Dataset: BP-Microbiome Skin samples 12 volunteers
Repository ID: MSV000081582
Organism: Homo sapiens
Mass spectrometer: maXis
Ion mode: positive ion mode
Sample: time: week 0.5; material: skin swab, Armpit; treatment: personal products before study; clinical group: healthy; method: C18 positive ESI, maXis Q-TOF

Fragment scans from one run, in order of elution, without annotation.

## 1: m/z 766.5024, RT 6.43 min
Mz 89.0568 Int 788; Mz 128.1532 Int 775; Mz 175.1381 Int 738; Mz 186.1205 Int 900; Mz 251.0843 Int 825; Mz 275.1399 Int 700; Mz 284.2760 Int 725; Mz 299.0913 Int 800; Mz 330.3384 Int 650; Mz 337.2062 Int 738; Mz 362.9938 Int 663; Mz 389.1547 Int 663; Mz 510.2607 Int 1000; Mz 663.5225 Int 750

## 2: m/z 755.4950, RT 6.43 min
Mz 133.0878 Int 426; Mz 221.1481 Int 603; Mz 243.1439 Int 454; Mz 253.0601 Int 376; Mz 289.1366 Int 362; Mz 312.3089 Int 340; Mz 415.0464 Int 426; Mz 516.2867 Int 383; Mz 658.5039 Int 1000; Mz 659.5170 Int 354; Mz 663.4637 Int 475; Mz 681.3948 Int 333; Mz 684.5639 Int 376; Mz 720.4536 Int 340

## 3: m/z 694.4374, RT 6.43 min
Mz 168.1120 Int 446; Mz 175.1013 Int 410; Mz 176.0970 Int 388; Mz 252.1659 Int 417; Mz 263.1358 Int 460; Mz 330.1903 Int 611; Mz 330.7396 Int 410; Mz 344.2257 Int 460; Mz 371.1626 Int 1000; Mz 571.7280 Int 453; Mz 575.2938 Int 425; Mz 598.4553 Int 439; Mz 614.4850 Int 403; Mz 614.4916 Int 482

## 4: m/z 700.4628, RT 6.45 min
Mz 133.0900 Int 444; Mz 164.1023 Int 343; Mz 221.1392 Int 396; Mz 226.9504 Int 337; Mz 247.1965 Int 331; Mz 344.2275 Int 426; Mz 371.1588 Int 1000; Mz 413.7514 Int 468; Mz 561.3890 Int 349; Mz 575.5083 Int 408; Mz 605.4260 Int 325; Mz 619.4437 Int 586; Mz 628.8889 Int 349; Mz 692.9583 Int 325

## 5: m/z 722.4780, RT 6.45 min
Mz 165.0893 Int 694; Mz 177.1353 Int 747; Mz 207.0625 Int 827; Mz 247.2090 Int 733; Mz 253.2308 Int 627; Mz 349.1894 Int 1000; Mz 358.9222 Int 773; Mz 371.1574 Int 867; Mz 388.7430 Int 947; Mz 451.2697 Int 627; Mz 564.7571 Int 880; Mz 593.1824 Int 1000; Mz 720.3323 Int 694; Mz 722.4739 Int 814

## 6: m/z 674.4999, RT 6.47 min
Mz 127.1470 Int 358; Mz 135.0882 Int 333; Mz 215.1468 Int 365; Mz 227.1332 Int 377; Mz 247.2071 Int 371; Mz 406.2365 Int 346; Mz 419.2081 Int 371; Mz 437.4124 Int 478; Mz 516.1649 Int 358; Mz 575.4125 Int 981; Mz 576.4129 Int 717; Mz 630.7999 Int 333; Mz 655.4666 Int 321; Mz 674.5030 Int 1000

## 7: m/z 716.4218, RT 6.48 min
Mz 129.0866 Int 244; Mz 141.0868 Int 182; Mz 163.0320 Int 167; Mz 323.1732 Int 154; Mz 335.1614 Int 151; Mz 357.1469 Int 161; Mz 359.2388 Int 188; Mz 371.1649 Int 191; Mz 372.1599 Int 176; Mz 416.9156 Int 198; Mz 417.1917 Int 161; Mz 456.3262 Int 170; Mz 619.4382 Int 1000; Mz 620.4466 Int 364

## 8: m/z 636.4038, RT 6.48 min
Mz 89.0605 Int 889; Mz 105.0699 Int 753; Mz 127.1470 Int 766; Mz 155.1022 Int 889; Mz 173.1365 Int 889; Mz 234.1463 Int 827; Mz 252.1660 Int 1000; Mz 361.7261 Int 815; Mz 437.2793 Int 889; Mz 564.7289 Int 839; Mz 625.9015 Int 741; Mz 625.9413 Int 815; Mz 628.9390 Int 975; Mz 633.3262 Int 1000

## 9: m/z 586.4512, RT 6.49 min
Mz 91.0678 Int 335; Mz 93.0726 Int 374; Mz 153.0295 Int 320; Mz 168.1068 Int 301; Mz 244.0281 Int 261; Mz 269.3050 Int 335; Mz 284.2458 Int 276; Mz 287.2658 Int 305; Mz 291.2327 Int 276; Mz 309.2110 Int 301; Mz 318.2814 Int 276; Mz 322.2660 Int 281; Mz 569.4288 Int 424; Mz 586.4565 Int 1000

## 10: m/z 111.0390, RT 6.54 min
Mz 87.0070 Int 982; Mz 97.0379 Int 375; Mz 99.0140 Int 1000; Mz 99.9340 Int 482; Mz 100.0135 Int 303; Mz 100.0334 Int 893

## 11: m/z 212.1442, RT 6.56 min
Mz 101.9351 Int 639; Mz 115.9995 Int 623; Mz 149.9368 Int 623; Mz 159.1112 Int 606; Mz 169.0830 Int 803; Mz 170.0953 Int 1000; Mz 176.9738 Int 721; Mz 190.0818 Int 229

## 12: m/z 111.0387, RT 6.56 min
Mz 79.0180 Int 720; Mz 97.0289 Int 768; Mz 99.0159 Int 720; Mz 105.0169 Int 1000

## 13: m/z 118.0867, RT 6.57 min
Mz 117.0596 Int 204; Mz 117.9755 Int 212; Mz 118.0871 Int 1000; Mz 118.1440 Int 33

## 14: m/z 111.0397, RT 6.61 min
Mz 87.0041 Int 1000; Mz 88.0222 Int 714; Mz 97.0300 Int 286; Mz 98.0037 Int 222; Mz 100.0333 Int 873; Mz 111.0435 Int 841

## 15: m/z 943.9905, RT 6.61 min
Mz 96.0963 Int 437; Mz 183.0979 Int 362; Mz 199.1302 Int 443; Mz 360.0453 Int 322; Mz 385.1866 Int 316; Mz 524.6676 Int 339; Mz 629.7614 Int 374; Mz 644.1706 Int 339; Mz 733.4078 Int 322; Mz 871.9127 Int 391; Mz 936.5225 Int 351; Mz 937.3926 Int 414; Mz 940.9810 Int 351; Mz 943.9874 Int 1000

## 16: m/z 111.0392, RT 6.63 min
Mz 98.5141 Int 394; Mz 99.5349 Int 1000; Mz 99.6221 Int 134; Mz 99.7412 Int 189; Mz 108.5149 Int 496; Mz 108.5356 Int 457

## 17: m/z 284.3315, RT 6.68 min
Mz 101.0579 Int 119; Mz 107.0886 Int 167; Mz 122.1027 Int 170; Mz 133.0923 Int 156; Mz 144.1134 Int 119; Mz 175.1090 Int 141; Mz 247.2402 Int 109; Mz 248.2477 Int 122; Mz 249.2134 Int 50; Mz 259.7670 Int 32; Mz 265.1582 Int 156; Mz 267.8192 Int 50; Mz 284.3286 Int 1000

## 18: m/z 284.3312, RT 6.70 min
Mz 85.1130 Int 223; Mz 91.0527 Int 135; Mz 95.0895 Int 182; Mz 97.1045 Int 201; Mz 113.0616 Int 230; Mz 135.1205 Int 242; Mz 205.1902 Int 110; Mz 213.1366 Int 141; Mz 224.2452 Int 167; Mz 238.2248 Int 186; Mz 247.2466 Int 189; Mz 265.2624 Int 186; Mz 266.2536 Int 141; Mz 284.3301 Int 1000

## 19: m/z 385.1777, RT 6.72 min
Mz 80.9470 Int 166; Mz 85.1020 Int 301; Mz 148.1191 Int 143; Mz 188.1518 Int 131; Mz 215.9814 Int 127; Mz 300.1889 Int 224; Mz 347.8422 Int 182; Mz 352.4063 Int 178; Mz 360.2227 Int 151; Mz 360.8681 Int 135; Mz 385.1791 Int 1000

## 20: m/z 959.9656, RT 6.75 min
Mz 141.1694 Int 304; Mz 213.1191 Int 373; Mz 266.1270 Int 435; Mz 385.1776 Int 335; Mz 473.2066 Int 311; Mz 497.1880 Int 379; Mz 541.0820 Int 317; Mz 569.7379 Int 391; Mz 621.1308 Int 311; Mz 749.0928 Int 342; Mz 831.3124 Int 323; Mz 913.9741 Int 366; Mz 957.9700 Int 404; Mz 959.9738 Int 1000

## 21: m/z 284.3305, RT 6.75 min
Mz 80.9470 Int 184; Mz 85.1001 Int 254; Mz 97.0633 Int 246; Mz 111.1294 Int 105; Mz 126.1379 Int 160; Mz 135.1158 Int 215; Mz 165.0663 Int 160; Mz 243.1407 Int 344; Mz 245.0508 Int 86; Mz 247.2715 Int 129; Mz 248.2415 Int 176; Mz 267.2341 Int 148; Mz 280.7041 Int 133; Mz 284.3291 Int 1000

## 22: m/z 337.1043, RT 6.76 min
Mz 133.9744 Int 304; Mz 169.8874 Int 48; Mz 197.0793 Int 304; Mz 223.0768 Int 416; Mz 270.9974 Int 520; Mz 296.9018 Int 168; Mz 301.1852 Int 208; Mz 317.9941 Int 240; Mz 319.2238 Int 512; Mz 335.2304 Int 160; Mz 337.1051 Int 1000

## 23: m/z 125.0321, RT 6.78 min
Mz 84.9572 Int 1000; Mz 125.0308 Int 782

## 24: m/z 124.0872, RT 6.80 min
Mz 91.0281 Int 785; Mz 124.0873 Int 1000

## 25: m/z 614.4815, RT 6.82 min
Mz 89.0681 Int 406; Mz 133.0833 Int 406; Mz 146.0916 Int 484; Mz 221.1365 Int 492; Mz 254.1430 Int 555; Mz 265.1456 Int 570; Mz 302.0279 Int 430; Mz 392.2868 Int 469; Mz 401.2158 Int 445; Mz 511.4113 Int 461; Mz 597.4573 Int 586; Mz 598.4724 Int 414; Mz 603.3210 Int 461; Mz 614.4905 Int 1000

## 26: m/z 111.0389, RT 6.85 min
Mz 88.0280 Int 600; Mz 92.9864 Int 923; Mz 99.0140 Int 908; Mz 105.0129 Int 1000

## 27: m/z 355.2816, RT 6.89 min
Mz 124.9484 Int 268; Mz 218.9185 Int 322; Mz 288.9199 Int 440; Mz 297.1550 Int 208; Mz 301.1193 Int 238; Mz 308.3268 Int 220; Mz 325.0946 Int 137; Mz 338.3445 Int 548; Mz 339.1835 Int 196; Mz 339.2128 Int 274; Mz 339.3488 Int 232; Mz 341.6887 Int 89; Mz 348.1719 Int 298; Mz 355.2812 Int 1000

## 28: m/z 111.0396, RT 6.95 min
Mz 88.0223 Int 397; Mz 97.0281 Int 1000; Mz 100.0313 Int 619; Mz 109.0166 Int 516

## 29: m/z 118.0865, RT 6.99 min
Mz 118.0864 Int 1000

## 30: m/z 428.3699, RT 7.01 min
Mz 151.0952 Int 199; Mz 165.0892 Int 267; Mz 258.0364 Int 199; Mz 267.2632 Int 303; Mz 271.1479 Int 222; Mz 311.2906 Int 195; Mz 319.1862 Int 226; Mz 325.3314 Int 312; Mz 327.1698 Int 177; Mz 330.2008 Int 244; Mz 369.2888 Int 226; Mz 376.0893 Int 240; Mz 383.1774 Int 208; Mz 428.3756 Int 1000

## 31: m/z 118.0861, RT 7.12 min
Mz 118.0490 Int 157; Mz 118.0875 Int 1000; Mz 118.1068 Int 189

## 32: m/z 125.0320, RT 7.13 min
Mz 89.9426 Int 522; Mz 97.0967 Int 315; Mz 107.0599 Int 450; Mz 107.9537 Int 514; Mz 125.0314 Int 1000

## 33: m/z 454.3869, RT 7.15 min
Mz 85.0323 Int 674; Mz 145.0960 Int 802; Mz 149.1347 Int 512; Mz 175.1539 Int 581; Mz 177.1089 Int 523; Mz 208.1740 Int 523; Mz 260.9540 Int 674; Mz 273.2570 Int 744; Mz 279.1809 Int 523; Mz 318.2779 Int 628; Mz 359.9361 Int 976; Mz 386.0159 Int 547; Mz 416.3192 Int 593; Mz 435.3723 Int 1000

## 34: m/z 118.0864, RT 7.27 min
Mz 95.0778 Int 500; Mz 118.0870 Int 1000

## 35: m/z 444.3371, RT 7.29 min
Mz 152.0572 Int 363; Mz 165.0867 Int 435; Mz 177.1643 Int 339; Mz 216.9202 Int 331; Mz 217.1955 Int 355; Mz 240.8985 Int 355; Mz 296.1862 Int 411; Mz 334.8264 Int 605; Mz 359.0314 Int 371; Mz 396.7878 Int 363; Mz 407.3388 Int 315; Mz 415.8202 Int 484; Mz 442.3026 Int 379; Mz 444.3347 Int 1000

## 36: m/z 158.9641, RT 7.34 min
Mz 158.1474 Int 451; Mz 158.9659 Int 1000

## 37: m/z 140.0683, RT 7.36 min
Mz 117.0123 Int 532; Mz 120.9850 Int 569; Mz 127.5147 Int 449; Mz 140.0719 Int 1000

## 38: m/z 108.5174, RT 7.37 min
Mz 98.0152 Int 1000; Mz 98.5112 Int 806; Mz 100.2761 Int 134; Mz 108.5191 Int 284

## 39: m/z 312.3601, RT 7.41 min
Mz 90.9806 Int 129; Mz 95.0857 Int 153; Mz 105.1209 Int 138; Mz 138.1390 Int 218; Mz 149.0604 Int 126; Mz 151.1541 Int 184; Mz 155.1766 Int 178; Mz 168.0425 Int 144; Mz 237.1246 Int 156; Mz 237.1736 Int 166; Mz 251.0088 Int 135; Mz 259.1204 Int 123; Mz 297.2823 Int 156; Mz 312.3625 Int 1000

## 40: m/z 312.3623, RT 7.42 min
Mz 80.9488 Int 120; Mz 124.0856 Int 98; Mz 127.1514 Int 117; Mz 137.1267 Int 127; Mz 185.9279 Int 100; Mz 199.0658 Int 88; Mz 200.7776 Int 15; Mz 208.9807 Int 83; Mz 237.1092 Int 90; Mz 293.1866 Int 164; Mz 293.2786 Int 112; Mz 312.3626 Int 1000

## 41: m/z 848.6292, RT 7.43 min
Mz 89.0624 Int 415; Mz 117.0919 Int 463; Mz 133.0827 Int 545; Mz 140.0713 Int 488; Mz 298.9125 Int 374; Mz 310.2710 Int 471; Mz 314.7976 Int 537; Mz 350.8817 Int 374; Mz 381.7469 Int 512; Mz 471.9405 Int 415; Mz 656.1231 Int 569; Mz 806.4987 Int 471; Mz 808.0112 Int 1000; Mz 848.6292 Int 789

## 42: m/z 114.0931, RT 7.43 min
Mz 97.0183 Int 44; Mz 114.0912 Int 1000

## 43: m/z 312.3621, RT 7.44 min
Mz 82.9481 Int 69; Mz 140.9946 Int 78; Mz 173.1338 Int 96; Mz 175.0565 Int 27; Mz 183.1786 Int 92; Mz 213.0349 Int 87; Mz 265.1776 Int 51; Mz 293.1729 Int 76; Mz 296.2991 Int 81; Mz 298.3456 Int 34; Mz 298.6718 Int 20; Mz 312.3627 Int 1000

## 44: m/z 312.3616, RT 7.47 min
Mz 129.0888 Int 98; Mz 161.1313 Int 60; Mz 170.9696 Int 103; Mz 223.1006 Int 93; Mz 265.2133 Int 84; Mz 267.1399 Int 57; Mz 275.7271 Int 100; Mz 284.3430 Int 62; Mz 288.1908 Int 14; Mz 294.9082 Int 68; Mz 312.3624 Int 1000

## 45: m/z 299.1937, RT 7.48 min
Mz 163.1437 Int 1000; Mz 177.0903 Int 382; Mz 265.2490 Int 382; Mz 283.1977 Int 684; Mz 283.2646 Int 474; Mz 297.2376 Int 684

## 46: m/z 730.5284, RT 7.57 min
Mz 183.2110 Int 369; Mz 184.0730 Int 313; Mz 198.8667 Int 237; Mz 250.0867 Int 222; Mz 251.9923 Int 232; Mz 294.1610 Int 202; Mz 311.2979 Int 338; Mz 312.2983 Int 212; Mz 323.9919 Int 258; Mz 327.1808 Int 202; Mz 329.1579 Int 207; Mz 343.2121 Int 217; Mz 463.2528 Int 232; Mz 730.5375 Int 1000

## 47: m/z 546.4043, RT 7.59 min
Mz 111.0790 Int 359; Mz 149.0613 Int 1000; Mz 158.9658 Int 366; Mz 184.8802 Int 408; Mz 208.8598 Int 331; Mz 240.1184 Int 331; Mz 268.2911 Int 416; Mz 311.2976 Int 373; Mz 324.9836 Int 352; Mz 325.2668 Int 324; Mz 391.2592 Int 345; Mz 423.1774 Int 324; Mz 527.3574 Int 401; Mz 544.3792 Int 852

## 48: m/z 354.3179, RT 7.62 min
Mz 109.0975 Int 326; Mz 111.1189 Int 1000; Mz 118.0856 Int 476; Mz 130.9997 Int 299; Mz 135.1134 Int 435; Mz 151.1514 Int 388; Mz 162.9050 Int 333; Mz 288.9166 Int 313; Mz 302.2865 Int 483; Mz 313.3072 Int 306; Mz 331.3071 Int 299; Mz 349.3234 Int 333; Mz 352.4024 Int 524; Mz 354.3146 Int 313

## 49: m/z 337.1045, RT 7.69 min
Mz 177.1218 Int 422; Mz 190.9076 Int 375; Mz 199.9163 Int 359; Mz 216.1653 Int 47; Mz 239.0874 Int 281; Mz 267.9394 Int 320; Mz 276.8800 Int 398; Mz 318.1888 Int 297; Mz 337.1029 Int 1000

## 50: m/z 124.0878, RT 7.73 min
Mz 105.9459 Int 298; Mz 118.9471 Int 440; Mz 124.0884 Int 1000

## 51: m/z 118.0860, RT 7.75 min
Mz 109.5237 Int 240; Mz 118.0859 Int 1000

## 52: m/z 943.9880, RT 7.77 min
Mz 101.0719 Int 546; Mz 140.0685 Int 420; Mz 180.9630 Int 386; Mz 227.1945 Int 412; Mz 228.2129 Int 420; Mz 255.2340 Int 681; Mz 422.8831 Int 386; Mz 492.0240 Int 386; Mz 648.8614 Int 563; Mz 700.1143 Int 546; Mz 823.6951 Int 546; Mz 832.4533 Int 378; Mz 941.9387 Int 647; Mz 943.9974 Int 1000

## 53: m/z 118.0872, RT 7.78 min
Mz 118.0845 Int 1000; Mz 118.0993 Int 355; Mz 118.1440 Int 84

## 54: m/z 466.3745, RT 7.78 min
Mz 89.0631 Int 355; Mz 133.0895 Int 428; Mz 183.2109 Int 349; Mz 195.1223 Int 388; Mz 227.0402 Int 434; Mz 239.1512 Int 665; Mz 243.9317 Int 375; Mz 297.8650 Int 415; Mz 363.1867 Int 342; Mz 421.3419 Int 974; Mz 422.3662 Int 408; Mz 433.2891 Int 349; Mz 464.4301 Int 454; Mz 466.3684 Int 1000

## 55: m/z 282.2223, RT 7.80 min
Mz 99.0792 Int 107; Mz 107.0907 Int 108; Mz 107.9668 Int 83; Mz 116.1087 Int 83; Mz 127.1110 Int 81; Mz 129.1181 Int 86; Mz 134.0930 Int 74; Mz 202.9948 Int 81; Mz 210.1259 Int 52; Mz 211.1477 Int 83; Mz 224.2361 Int 59; Mz 247.2495 Int 90; Mz 263.2388 Int 108; Mz 282.2225 Int 1000

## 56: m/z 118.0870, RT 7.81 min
Mz 104.9028 Int 370; Mz 118.0857 Int 1000

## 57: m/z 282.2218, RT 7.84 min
Mz 181.1583 Int 565; Mz 184.8911 Int 522; Mz 188.1246 Int 626; Mz 210.1490 Int 148; Mz 221.8551 Int 296; Mz 242.2828 Int 557; Mz 245.1535 Int 278; Mz 263.1067 Int 356; Mz 269.8826 Int 435; Mz 282.2209 Int 1000

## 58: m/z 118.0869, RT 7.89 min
Mz 118.0425 Int 333; Mz 118.0849 Int 1000; Mz 118.1117 Int 105

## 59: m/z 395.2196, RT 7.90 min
Mz 158.9953 Int 582; Mz 167.0423 Int 533; Mz 170.9979 Int 467; Mz 191.0233 Int 517; Mz 199.0294 Int 1000; Mz 228.0659 Int 558; Mz 228.8742 Int 508; Mz 234.0794 Int 524; Mz 297.2720 Int 475; Mz 350.1859 Int 475; Mz 367.1981 Int 861; Mz 369.2014 Int 787; Mz 373.2076 Int 574; Mz 393.2992 Int 762

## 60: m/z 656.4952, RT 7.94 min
Mz 208.0561 Int 520; Mz 216.9376 Int 331; Mz 242.9235 Int 409; Mz 255.1385 Int 442; Mz 259.1936 Int 428; Mz 280.7838 Int 312; Mz 377.2156 Int 351; Mz 437.3535 Int 396; Mz 467.1627 Int 344; Mz 536.9507 Int 435; Mz 615.2730 Int 364; Mz 649.7574 Int 338; Mz 653.4720 Int 318; Mz 656.4974 Int 1000
